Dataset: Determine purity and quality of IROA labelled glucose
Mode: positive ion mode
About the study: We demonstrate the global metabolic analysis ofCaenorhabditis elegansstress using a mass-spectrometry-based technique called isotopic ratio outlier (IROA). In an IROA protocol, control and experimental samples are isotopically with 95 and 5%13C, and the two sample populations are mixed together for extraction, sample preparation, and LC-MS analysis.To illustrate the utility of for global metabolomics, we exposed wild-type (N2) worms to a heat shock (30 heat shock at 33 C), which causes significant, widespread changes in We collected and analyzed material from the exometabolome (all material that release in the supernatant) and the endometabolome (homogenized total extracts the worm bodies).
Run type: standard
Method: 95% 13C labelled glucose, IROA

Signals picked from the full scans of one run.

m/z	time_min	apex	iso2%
615.140	0.78	2.4e5	-
770.738	0.78	2.2e5	-
580.864	0.78	2.1e5	-
183.099	0.78	2.1e5	-
838.726	0.78	2.1e5	-
342.873	0.78	2.1e5	-
509.836	0.78	2.1e5	-
241.068	0.78	5.1e5	-
478.882	0.78	4.7e5	-
560.843	0.78	4.7e5	-
515.858	0.78	4.6e5	-
597.820	0.78	4.1e5	-
305.131	0.78	2.5e5	-
177.089	0.78	2.4e5	-
583.845	0.78	2.3e5	-
528.779	0.78	2.2e5	-
310.913	0.78	2.0e5	-
506.797	0.78	2.0e5	-
608.810	0.78	1.6e5	-
594.837	0.79	2.2e6	-
124.938	0.79	2.2e6	-
404.848	0.79	1.6e6	-
662.825	0.79	1.6e6	-
141.089	0.79	1.5e6	-
413.266	0.79	1.4e6	-
730.812	0.79	1.2e6	-
207.085	0.79	1.1e6	-
516.800	0.79	1.1e6	-
228.956	0.79	1.0e6	-
572.856	0.79	1.0e6	-
494.818	0.79	9.6e5	-
652.775	0.79	9.1e5	-
720.762	0.79	8.7e5	-
668.790	0.79	8.2e5	-
798.799	0.79	7.4e5	-
736.778	0.79	6.5e5	-
532.815	0.79	6.3e5	-
788.749	0.79	6.0e5	-
224.063	0.79	6.0e5	-
529.832	0.79	5.8e5	-
